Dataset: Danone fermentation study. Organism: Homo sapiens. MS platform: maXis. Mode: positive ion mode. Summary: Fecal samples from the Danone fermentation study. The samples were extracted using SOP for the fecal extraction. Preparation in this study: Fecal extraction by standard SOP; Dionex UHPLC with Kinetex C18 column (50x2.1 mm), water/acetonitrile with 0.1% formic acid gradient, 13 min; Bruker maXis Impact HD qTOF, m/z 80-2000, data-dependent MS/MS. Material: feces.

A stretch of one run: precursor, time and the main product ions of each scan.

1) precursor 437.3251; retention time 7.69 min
99.117[40%]
107.085[43%]
119.080[45%]
155.987[43%]
179.108[43%]
179.175[40%]
187.147[38%]
201.170[53%]
229.050[57%]
237.100[40%]
290.849[40%]
311.251[100%]
330.389[37%]
339.204[45%]
339.290[37%]
399.265[40%]
419.340[45%]
435.316[68%]

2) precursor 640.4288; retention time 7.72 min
115.074[16%]
119.083[11%]
233.171[15%]
243.158[10%]
325.201[29%]
326.201[10%]
337.104[13%]
503.312[9%]
563.384[8%]
564.388[11%]
571.324[9%]
637.346[7%]
637.437[12%]
637.531[21%]
637.935[9%]
638.449[12%]
638.553[9%]
640.430[100%]

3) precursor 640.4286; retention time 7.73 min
83.051[7%]
85.102[7%]
133.089[8%]
191.135[8%]
244.162[11%]
313.284[8%]
325.198[9%]
326.205[7%]
337.077[7%]
337.107[24%]
465.355[9%]
634.133[8%]
637.359[8%]
637.451[14%]
637.945[21%]
638.442[11%]
638.567[11%]
640.429[100%]

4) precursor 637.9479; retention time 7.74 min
121.098[37%]
156.096[36%]
175.135[65%]
231.158[44%]
233.153[37%]
233.178[44%]
273.189[57%]
282.199[51%]
301.208[47%]
311.287[37%]
325.199[85%]
337.103[100%]
359.240[44%]
483.355[42%]
634.436[58%]
634.929[39%]
635.472[80%]
636.428[56%]

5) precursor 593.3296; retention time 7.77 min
95.084[11%]
101.059[22%]
109.105[7%]
111.080[6%]
140.042[7%]
147.082[7%]
175.127[8%]
182.120[6%]
189.120[6%]
215.056[7%]
358.271[8%]
395.391[7%]
421.352[7%]
535.217[7%]
583.350[7%]
590.907[8%]
591.317[11%]
593.324[100%]

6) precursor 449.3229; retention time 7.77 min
97.102[7%]
123.117[7%]
133.083[8%]
133.100[6%]
141.093[8%]
161.137[10%]
193.061[6%]
197.139[10%]
265.157[11%]
268.091[8%]
278.222[9%]
291.121[7%]
337.283[10%]
395.331[10%]
415.169[7%]
447.273[7%]
447.339[9%]
449.326[100%]

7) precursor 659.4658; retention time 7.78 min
87.048[13%]
117.091[100%]
175.134[46%]
186.120[66%]
215.142[27%]
233.179[79%]
244.170[17%]
271.198[14%]
273.211[12%]
291.224[19%]
333.248[14%]
349.258[12%]
389.252[20%]
429.279[15%]
643.463[12%]
657.381[16%]
657.422[14%]
659.470[18%]

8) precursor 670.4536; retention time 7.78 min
81.029[5%]
99.078[5%]
117.090[6%]
161.117[5%]
186.122[5%]
215.142[6%]
244.164[5%]
389.237[4%]
559.388[4%]
659.968[4%]
663.911[5%]
667.443[5%]
667.517[14%]
667.987[6%]
668.474[10%]
668.519[8%]
668.631[6%]
670.456[100%]

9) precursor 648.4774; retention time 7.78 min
87.045[4%]
115.075[3%]
117.091[35%]
159.137[5%]
175.133[24%]
184.082[3%]
195.042[4%]
214.151[5%]
229.215[4%]
233.172[8%]
262.196[3%]
291.157[4%]
337.104[100%]
338.109[17%]
367.265[3%]
441.156[4%]
604.410[3%]
645.457[5%]

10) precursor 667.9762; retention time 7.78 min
117.092[94%]
175.135[66%]
186.125[50%]
233.180[68%]
244.173[58%]
291.214[37%]
302.201[27%]
311.295[33%]
337.098[33%]
357.272[31%]
365.134[66%]
659.973[36%]
664.486[32%]
665.395[90%]
665.448[85%]
666.378[45%]
666.441[53%]
667.986[100%]

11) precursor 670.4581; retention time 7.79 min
117.089[8%]
175.133[3%]
186.122[2%]
215.055[2%]
215.141[3%]
233.174[2%]
273.185[3%]
302.208[2%]
337.090[2%]
389.266[2%]
659.967[2%]
661.448[2%]
663.419[3%]
667.448[4%]
667.522[4%]
667.984[8%]
668.486[7%]
670.457[100%]

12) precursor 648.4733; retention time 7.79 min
87.042[5%]
99.080[6%]
117.073[8%]
117.090[30%]
137.105[8%]
146.110[7%]
175.135[37%]
233.172[16%]
234.178[8%]
262.195[21%]
285.108[5%]
337.104[100%]
338.107[18%]
499.192[5%]
641.411[8%]
645.497[6%]
646.457[7%]
648.467[5%]

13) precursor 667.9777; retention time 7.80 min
117.093[56%]
157.121[32%]
215.138[21%]
244.166[23%]
273.187[23%]
302.212[25%]
311.297[29%]
331.225[37%]
365.130[27%]
389.259[23%]
505.337[27%]
659.961[23%]
660.475[25%]
665.430[58%]
665.491[49%]
665.526[37%]
666.443[49%]
667.970[100%]

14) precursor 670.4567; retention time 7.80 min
117.092[3%]
175.134[5%]
186.123[5%]
215.148[5%]
233.177[3%]
273.185[2%]
311.297[3%]
563.382[2%]
622.419[2%]
659.472[3%]
659.972[3%]
660.464[2%]
663.922[2%]
667.475[3%]
667.525[7%]
667.982[13%]
668.478[12%]
670.456[100%]

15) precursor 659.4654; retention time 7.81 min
99.082[18%]
101.093[13%]
117.091[100%]
157.102[21%]
175.134[29%]
186.125[76%]
215.148[58%]
233.173[30%]
244.165[26%]
273.186[21%]
291.217[12%]
302.212[27%]
331.227[14%]
505.333[22%]
563.384[22%]
657.367[12%]
657.490[11%]
659.456[17%]

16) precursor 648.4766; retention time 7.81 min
115.077[8%]
117.091[44%]
137.102[7%]
175.132[31%]
176.133[5%]
204.155[16%]
233.175[29%]
251.183[5%]
262.200[4%]
263.196[5%]
277.101[5%]
291.201[7%]
291.228[5%]
337.105[100%]
338.110[11%]
365.131[6%]
641.402[8%]
648.470[7%]

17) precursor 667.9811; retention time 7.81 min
117.091[100%]
150.956[13%]
175.138[29%]
186.125[20%]
233.172[15%]
244.163[22%]
273.190[19%]
276.128[15%]
279.056[13%]
331.214[14%]
368.249[17%]
392.343[14%]
659.480[13%]
664.419[16%]
665.439[53%]
665.493[16%]
666.437[34%]
667.982[78%]

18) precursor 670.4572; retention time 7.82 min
117.091[6%]
157.104[2%]
175.133[3%]
215.148[4%]
244.164[6%]
273.188[4%]
365.144[2%]
389.257[2%]
659.439[2%]
659.953[2%]
663.919[2%]
667.448[2%]
667.521[5%]
667.977[6%]
668.426[2%]
668.478[6%]
668.930[2%]
670.455[100%]

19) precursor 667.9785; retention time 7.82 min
101.096[30%]
117.091[88%]
175.134[64%]
233.176[31%]
244.169[45%]
302.199[34%]
311.293[27%]
329.190[22%]
331.209[38%]
340.253[20%]
505.332[30%]
529.457[22%]
659.981[44%]
660.939[24%]
665.414[41%]
665.444[53%]
666.441[23%]
667.977[100%]

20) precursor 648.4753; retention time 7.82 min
108.087[16%]
115.077[5%]
117.090[23%]
137.103[6%]
146.113[6%]
166.127[6%]
175.133[33%]
188.115[3%]
204.155[11%]
232.162[3%]
233.174[7%]
238.912[3%]
337.106[100%]
338.106[9%]
425.286[4%]
645.274[4%]
645.354[4%]
646.409[6%]

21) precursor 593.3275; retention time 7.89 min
151.081[8%]
310.309[21%]
349.255[8%]
391.206[10%]
481.213[10%]
532.370[8%]
534.378[8%]
537.268[9%]
537.288[11%]
538.246[8%]
538.289[8%]
539.279[12%]
540.282[9%]
577.389[12%]
590.394[11%]
590.458[15%]
591.400[17%]
593.329[100%]

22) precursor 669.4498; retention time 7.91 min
159.038[8%]
233.175[18%]
311.296[11%]
337.099[8%]
339.224[8%]
365.134[14%]
389.248[12%]
407.202[51%]
408.225[10%]
427.265[8%]
443.173[8%]
518.296[8%]
543.238[12%]
666.470[9%]
666.983[19%]
667.456[18%]
667.505[16%]
669.449[100%]

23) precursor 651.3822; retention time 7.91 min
115.075[6%]
117.090[11%]
137.108[5%]
166.126[6%]
175.128[5%]
204.154[6%]
233.987[6%]
250.996[8%]
278.991[18%]
337.047[7%]
337.103[100%]
338.109[38%]
395.260[6%]
577.315[13%]
591.349[6%]
648.437[13%]
648.926[10%]
649.424[8%]

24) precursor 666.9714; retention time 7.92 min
85.082[13%]
115.079[21%]
117.092[23%]
171.018[13%]
243.147[16%]
302.199[15%]
309.283[19%]
311.288[13%]
357.261[17%]
365.138[15%]
401.282[24%]
457.292[17%]
491.373[13%]
561.383[15%]
663.377[16%]
663.897[14%]
664.437[23%]
665.435[100%]

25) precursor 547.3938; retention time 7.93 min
101.055[46%]
145.115[46%]
177.051[53%]
221.113[98%]
233.150[61%]
243.151[53%]
269.829[56%]
293.211[53%]
302.261[73%]
311.207[51%]
335.229[47%]
337.110[100%]
379.255[47%]
449.251[63%]
538.368[61%]
544.419[80%]
545.322[51%]
545.399[59%]

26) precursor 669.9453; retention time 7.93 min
87.046[9%]
117.090[28%]
149.056[9%]
185.113[17%]
186.123[14%]
214.137[24%]
243.162[9%]
273.175[10%]
311.293[12%]
345.159[10%]
353.214[9%]
358.274[11%]
407.201[11%]
583.385[9%]
666.452[17%]
667.402[13%]
667.463[29%]
669.949[100%]

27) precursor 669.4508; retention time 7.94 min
115.077[19%]
117.091[10%]
169.011[8%]
216.233[10%]
243.156[8%]
365.135[14%]
383.213[8%]
401.212[8%]
407.198[8%]
407.254[8%]
666.455[11%]
666.957[15%]
666.993[10%]
667.102[9%]
667.444[11%]
667.505[17%]
667.934[10%]
669.453[100%]

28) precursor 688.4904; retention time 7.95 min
81.031[36%]
99.077[20%]
101.096[24%]
117.091[80%]
175.135[100%]
186.124[47%]
233.172[37%]
244.167[40%]
255.158[17%]
313.198[20%]
321.128[20%]
355.231[17%]
357.779[17%]
453.337[17%]
479.268[57%]
497.270[39%]
685.461[26%]
688.496[32%]

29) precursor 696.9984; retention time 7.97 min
81.030[12%]
101.097[12%]
115.075[12%]
117.092[100%]
157.122[14%]
175.134[28%]
186.123[29%]
215.142[26%]
233.171[31%]
244.165[25%]
273.188[15%]
291.216[17%]
302.210[18%]
337.110[25%]
688.485[33%]
689.486[17%]
694.468[16%]
697.002[91%]

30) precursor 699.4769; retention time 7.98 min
81.032[2%]
99.084[2%]
117.090[4%]
175.133[9%]
186.127[7%]
215.146[3%]
233.174[5%]
273.184[2%]
291.237[2%]
337.107[2%]
663.497[2%]
679.462[2%]
688.490[3%]
688.979[3%]
696.997[14%]
697.394[3%]
697.500[10%]
699.479[100%]

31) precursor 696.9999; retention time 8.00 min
87.044[15%]
99.080[23%]
117.090[75%]
175.130[20%]
215.142[15%]
233.178[14%]
244.114[13%]
244.164[27%]
264.169[14%]
273.187[28%]
331.226[21%]
387.242[11%]
621.412[27%]
688.988[13%]
693.441[19%]
694.518[20%]
695.438[22%]
696.998[100%]

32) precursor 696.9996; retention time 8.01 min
99.079[31%]
117.091[72%]
175.133[76%]
186.116[18%]
215.145[20%]
233.172[41%]
273.187[52%]
389.253[17%]
390.251[16%]
447.293[24%]
505.332[24%]
563.376[20%]
622.424[18%]
680.468[17%]
688.483[32%]
688.992[21%]
694.526[22%]
697.003[100%]

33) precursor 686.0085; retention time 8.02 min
87.047[13%]
101.096[29%]
115.077[18%]
117.091[78%]
175.132[100%]
186.126[83%]
215.146[79%]
233.175[55%]
244.168[37%]
270.714[14%]
273.190[49%]
302.207[28%]
309.229[15%]
313.200[13%]
360.261[12%]
389.250[26%]
506.323[14%]
563.370[20%]

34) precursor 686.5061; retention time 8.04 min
99.085[41%]
101.095[25%]
117.091[100%]
175.134[49%]
185.117[26%]
186.124[91%]
215.145[62%]
233.175[33%]
244.166[67%]
270.714[28%]
273.183[38%]
331.208[27%]
389.246[29%]
447.292[57%]
448.303[22%]
505.342[28%]
563.381[48%]
621.410[33%]

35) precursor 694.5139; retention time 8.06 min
81.032[52%]
115.074[72%]
117.092[100%]
175.133[64%]
214.138[67%]
243.836[43%]
244.170[45%]
273.183[69%]
312.302[50%]
331.729[49%]
389.251[60%]
447.287[90%]
505.317[45%]
563.387[67%]
621.407[48%]
679.467[64%]
691.470[62%]
692.455[53%]

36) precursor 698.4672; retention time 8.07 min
115.079[11%]
117.090[11%]
175.134[11%]
185.115[7%]
186.118[10%]
215.147[15%]
244.162[22%]
245.151[6%]
273.194[8%]
302.208[21%]
311.212[6%]
331.745[6%]
447.289[18%]
563.368[7%]
695.465[12%]
695.974[8%]
696.491[18%]
698.470[100%]

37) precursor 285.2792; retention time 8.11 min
84.082[12%]
85.103[14%]
103.076[7%]
116.972[9%]
125.097[13%]
129.095[10%]
133.977[8%]
139.110[7%]
149.109[7%]
163.147[6%]
177.152[9%]
181.161[9%]
248.238[9%]
248.904[8%]
256.885[7%]
261.898[8%]
279.903[15%]
285.279[100%]

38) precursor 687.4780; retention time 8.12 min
81.032[23%]
99.081[32%]
115.076[61%]
117.088[43%]
175.140[27%]
185.113[71%]
186.123[100%]
214.139[36%]
235.158[28%]
272.176[26%]
330.226[40%]
331.183[26%]
331.224[25%]
371.239[37%]
402.324[24%]
561.363[30%]
684.459[25%]
685.444[23%]

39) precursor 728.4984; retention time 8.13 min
101.098[11%]
117.090[31%]
135.104[10%]
145.025[8%]
175.133[8%]
215.149[19%]
313.223[10%]
367.274[11%]
724.601[31%]
724.842[9%]
725.475[19%]
725.511[12%]
725.610[26%]
725.834[13%]
725.955[10%]
726.018[9%]
726.528[23%]
728.498[100%]

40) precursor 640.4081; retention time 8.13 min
87.046[7%]
91.053[4%]
101.065[6%]
148.130[6%]
200.120[5%]
201.120[5%]
219.210[5%]
258.167[6%]
311.299[5%]
325.201[8%]
337.084[6%]
446.323[5%]
637.412[10%]
637.525[10%]
637.935[25%]
638.437[11%]
638.494[6%]
640.411[100%]

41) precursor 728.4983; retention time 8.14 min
81.031[5%]
99.079[6%]
117.090[13%]
175.132[13%]
186.130[6%]
215.152[5%]
227.132[5%]
233.173[12%]
244.162[4%]
563.376[6%]
621.411[5%]
724.597[12%]
724.969[7%]
725.470[8%]
725.606[8%]
726.015[24%]
726.536[7%]
728.501[100%]

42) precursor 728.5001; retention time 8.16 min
87.043[3%]
99.080[4%]
101.103[2%]
117.091[5%]
175.133[11%]
186.126[5%]
215.144[6%]
233.178[5%]
244.167[6%]
255.146[2%]
717.506[4%]
724.479[3%]
724.968[2%]
725.394[2%]
725.469[5%]
726.016[16%]
726.524[10%]
728.501[100%]

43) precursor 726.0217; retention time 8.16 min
117.090[52%]
175.132[29%]
176.141[16%]
233.174[14%]
244.169[15%]
302.207[14%]
331.204[14%]
389.278[15%]
463.261[14%]
593.337[14%]
621.317[31%]
722.977[16%]
723.391[100%]
723.493[18%]
723.607[38%]
724.386[32%]
724.458[23%]
726.023[44%]

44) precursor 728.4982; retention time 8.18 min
117.092[8%]
118.096[3%]
175.132[4%]
215.149[4%]
233.175[7%]
273.189[7%]
302.208[3%]
367.270[3%]
389.254[3%]
447.289[3%]
717.500[4%]
724.968[2%]
726.018[16%]
726.166[3%]
726.397[2%]
726.523[8%]
726.570[2%]
728.499[100%]

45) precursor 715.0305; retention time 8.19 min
81.031[38%]
99.079[27%]
101.097[33%]
117.091[88%]
157.120[31%]
175.133[100%]
186.125[64%]
215.141[38%]
233.176[48%]
244.164[29%]
291.216[34%]
302.206[16%]
389.250[30%]
447.293[24%]
448.295[17%]
505.345[37%]
563.378[32%]
621.420[24%]

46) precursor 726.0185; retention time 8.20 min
101.096[11%]
115.073[13%]
117.089[31%]
175.136[10%]
186.125[12%]
215.149[10%]
233.177[14%]
244.164[12%]
273.191[12%]
447.288[19%]
563.372[11%]
621.330[11%]
622.439[10%]
723.393[21%]
723.567[13%]
724.397[10%]
724.466[19%]
726.018[100%]

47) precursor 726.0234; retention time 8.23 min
87.043[11%]
117.089[14%]
175.130[38%]
215.147[18%]
244.165[29%]
273.186[26%]
302.208[10%]
505.331[18%]
717.508[33%]
718.016[28%]
722.596[11%]
723.391[57%]
723.494[11%]
723.553[19%]
724.053[10%]
724.401[19%]
724.465[52%]
726.020[100%]

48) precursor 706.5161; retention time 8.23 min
87.043[30%]
99.078[13%]
101.093[19%]
108.085[33%]
115.074[49%]
117.091[100%]
137.104[23%]
157.122[18%]
166.125[17%]
175.133[71%]
204.157[46%]
233.175[65%]
291.218[23%]
365.138[35%]
702.959[17%]
703.457[15%]
703.520[12%]
704.638[12%]

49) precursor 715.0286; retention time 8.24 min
87.043[29%]
99.080[49%]
115.075[21%]
117.091[100%]
175.133[86%]
186.123[37%]
215.146[48%]
233.173[37%]
244.167[70%]
262.191[22%]
273.187[32%]
302.208[32%]
389.249[28%]
447.292[53%]
505.341[28%]
563.373[37%]
622.415[19%]
679.450[22%]

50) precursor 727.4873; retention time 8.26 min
99.080[7%]
115.075[8%]
117.090[34%]
157.120[9%]
175.134[18%]
215.145[9%]
244.165[9%]
273.198[7%]
447.296[8%]
503.310[7%]
505.322[9%]
671.347[9%]
679.461[12%]
724.461[19%]
724.974[18%]
725.467[15%]
725.521[11%]
727.493[100%]

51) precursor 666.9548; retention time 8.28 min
87.043[80%]
146.985[13%]
157.119[13%]
175.128[21%]
203.121[12%]
311.304[13%]
325.188[19%]
365.130[22%]
415.234[14%]
603.905[12%]
659.469[12%]
663.388[13%]
663.428[21%]
663.477[20%]
664.476[53%]
664.994[25%]
665.390[27%]
666.958[100%]

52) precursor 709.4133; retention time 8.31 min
115.078[2%]
117.091[2%]
137.104[4%]
175.133[4%]
233.179[5%]
337.101[5%]
365.135[5%]
425.321[3%]
551.285[2%]
577.259[2%]
578.259[2%]
579.281[3%]
651.335[3%]
652.349[3%]
653.364[4%]
707.399[26%]
707.483[3%]
709.414[100%]

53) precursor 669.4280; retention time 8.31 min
87.043[19%]
101.063[5%]
175.124[4%]
200.119[8%]
203.128[7%]
205.001[6%]
277.212[5%]
311.295[8%]
329.166[4%]
337.100[7%]
360.338[4%]
554.568[5%]
618.179[4%]
646.921[7%]
666.637[5%]
666.954[20%]
667.468[23%]
669.431[100%]

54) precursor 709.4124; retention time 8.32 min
87.043[2%]
99.079[5%]
115.074[5%]
233.174[3%]
261.173[3%]
279.071[3%]
287.186[2%]
337.109[4%]
365.137[10%]
375.137[3%]
377.194[2%]
635.331[4%]
651.341[3%]
653.353[6%]
690.998[2%]
707.399[48%]
707.487[5%]
709.412[100%]

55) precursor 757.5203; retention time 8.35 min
81.034[2%]
117.091[7%]
175.131[4%]
215.147[2%]
233.177[2%]
302.210[3%]
313.201[2%]
331.224[2%]
389.251[2%]
447.290[3%]
505.343[2%]
563.369[1%]
621.417[2%]
746.526[3%]
747.031[2%]
755.039[14%]
755.544[11%]
757.520[100%]

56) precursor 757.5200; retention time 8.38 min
117.091[4%]
175.133[4%]
186.122[2%]
215.143[2%]
244.168[2%]
273.188[2%]
302.216[1%]
331.212[1%]
447.294[2%]
505.341[2%]
563.373[2%]
621.414[1%]
737.503[1%]
746.528[2%]
747.034[2%]
755.042[16%]
755.543[15%]
757.521[100%]

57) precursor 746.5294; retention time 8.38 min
81.030[29%]
99.079[16%]
117.091[100%]
175.133[70%]
186.124[39%]
215.143[41%]
233.175[37%]
244.167[40%]
273.186[18%]
302.210[25%]
331.223[19%]
389.249[35%]
505.332[17%]
563.380[16%]
621.418[17%]
679.462[16%]
737.502[17%]
744.847[32%]

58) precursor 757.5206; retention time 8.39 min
99.080[1%]
117.090[3%]
175.131[3%]
186.123[3%]
215.143[3%]
273.186[3%]
302.203[3%]
360.249[2%]
447.294[4%]
505.331[3%]
563.372[1%]
621.417[2%]
746.522[3%]
747.532[1%]
754.512[2%]
755.041[17%]
755.544[16%]
757.521[100%]

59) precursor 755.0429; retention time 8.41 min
99.080[13%]
115.075[13%]
117.090[32%]
157.103[10%]
175.133[17%]
186.124[11%]
215.143[14%]
273.190[12%]
313.199[13%]
331.210[11%]
389.252[14%]
447.298[20%]
505.338[17%]
563.376[26%]
679.463[15%]
746.524[14%]
747.037[13%]
755.045[100%]

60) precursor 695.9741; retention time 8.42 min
87.043[74%]
117.084[10%]
145.084[17%]
175.132[8%]
200.124[17%]
203.130[10%]
229.141[10%]
258.163[11%]
262.179[10%]
269.223[10%]
337.100[9%]
416.313[16%]
675.435[14%]
692.457[11%]
693.468[11%]
693.528[15%]
693.998[17%]
695.976[100%]

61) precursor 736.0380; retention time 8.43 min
87.046[18%]
99.079[33%]
108.087[42%]
115.075[68%]
117.091[100%]
157.124[26%]
166.128[29%]
175.131[95%]
204.155[27%]
233.174[87%]
262.199[26%]
267.178[14%]
273.186[15%]
291.217[35%]
337.104[37%]
349.257[24%]
403.280[15%]
733.525[15%]

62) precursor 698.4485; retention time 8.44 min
81.030[3%]
87.044[21%]
101.058[4%]
117.096[3%]
145.084[3%]
175.133[3%]
200.120[6%]
203.122[3%]
229.141[3%]
287.179[3%]
316.201[3%]
399.235[4%]
417.231[4%]
623.419[3%]
675.459[4%]
695.976[37%]
696.476[22%]
698.454[100%]

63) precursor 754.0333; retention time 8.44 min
115.075[37%]
117.090[49%]
175.133[100%]
186.124[30%]
233.175[25%]
244.162[36%]
273.188[41%]
331.225[32%]
365.134[21%]
390.254[21%]
447.291[34%]
505.333[23%]
563.384[36%]
737.506[48%]
738.505[22%]
746.520[27%]
747.026[23%]
754.033[27%]

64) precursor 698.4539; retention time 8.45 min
81.029[3%]
87.044[25%]
203.130[4%]
229.138[5%]
258.169[4%]
316.205[2%]
337.104[2%]
341.183[2%]
345.222[2%]
454.807[2%]
675.449[4%]
675.944[4%]
695.545[2%]
695.975[40%]
696.477[29%]
696.637[3%]
696.820[3%]
698.451[100%]

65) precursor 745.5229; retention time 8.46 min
115.074[39%]
117.090[62%]
175.132[60%]
185.113[44%]
186.124[56%]
215.143[44%]
233.175[55%]
243.157[37%]
244.167[39%]
272.181[38%]
273.186[41%]
302.208[37%]
389.250[50%]
563.373[41%]
621.418[45%]
742.487[56%]
743.006[38%]
745.513[100%]

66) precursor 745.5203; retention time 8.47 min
101.096[30%]
115.073[47%]
117.090[40%]
175.133[67%]
186.124[28%]
233.177[32%]
244.168[83%]
272.178[44%]
273.188[39%]
302.207[29%]
505.331[41%]
563.377[32%]
622.421[27%]
679.458[46%]
742.494[100%]
742.999[81%]
743.513[51%]
745.514[89%]

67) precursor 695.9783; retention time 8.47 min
87.043[72%]
99.080[12%]
145.082[13%]
203.133[12%]
233.171[14%]
237.110[10%]
313.732[10%]
342.750[10%]
345.207[14%]
399.237[9%]
411.367[11%]
475.283[15%]
485.368[13%]
661.500[12%]
675.947[13%]
692.481[13%]
693.510[34%]
695.976[100%]

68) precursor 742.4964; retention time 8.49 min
87.045[13%]
99.081[14%]
115.078[16%]
117.092[11%]
157.122[16%]
175.135[21%]
186.122[12%]
233.173[11%]
331.222[13%]
445.281[9%]
467.303[15%]
505.345[11%]
679.461[10%]
737.502[24%]
739.565[15%]
740.021[14%]
740.519[16%]
742.498[100%]

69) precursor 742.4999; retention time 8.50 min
87.044[11%]
117.090[13%]
175.135[10%]
267.181[6%]
273.183[7%]
337.099[6%]
389.248[12%]
438.796[6%]
447.288[7%]
505.335[12%]
679.459[13%]
719.490[17%]
719.998[8%]
737.864[7%]
739.520[8%]
740.021[25%]
740.517[13%]
742.497[100%]

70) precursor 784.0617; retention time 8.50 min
81.034[13%]
99.082[12%]
117.093[21%]
118.098[12%]
175.130[22%]
200.024[11%]
244.169[14%]
371.221[12%]
447.289[13%]
563.369[13%]
621.435[13%]
698.960[12%]
776.062[15%]
780.461[15%]
780.569[16%]
781.513[13%]
781.582[23%]
784.057[100%]

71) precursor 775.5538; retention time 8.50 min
87.044[30%]
117.090[96%]
175.132[100%]
176.137[31%]
184.072[24%]
186.124[36%]
204.157[17%]
215.146[65%]
233.176[59%]
234.184[17%]
244.163[26%]
273.181[41%]
291.221[28%]
331.742[17%]
389.250[18%]
693.985[17%]
773.579[21%]
775.555[17%]

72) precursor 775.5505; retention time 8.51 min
99.079[23%]
115.078[17%]
117.092[100%]
175.134[42%]
184.076[14%]
186.126[52%]
215.146[34%]
233.176[42%]
244.163[20%]
255.159[13%]
273.189[24%]
291.213[14%]
302.198[13%]
389.248[22%]
563.380[12%]
621.423[12%]
693.998[12%]
773.562[13%]

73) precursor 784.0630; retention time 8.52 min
99.081[23%]
117.090[23%]
175.135[23%]
176.137[9%]
186.126[14%]
233.178[12%]
273.187[11%]
302.210[10%]
337.106[11%]
619.274[9%]
679.467[9%]
680.447[9%]
698.953[11%]
750.588[10%]
776.044[8%]
780.468[12%]
781.586[22%]
784.059[100%]

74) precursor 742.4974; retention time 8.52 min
87.045[12%]
99.080[7%]
117.091[12%]
175.131[10%]
200.122[8%]
215.144[10%]
244.170[7%]
389.250[7%]
467.306[9%]
496.320[8%]
621.422[7%]
720.005[7%]
735.485[6%]
737.507[13%]
739.522[8%]
740.017[22%]
740.518[18%]
742.495[100%]
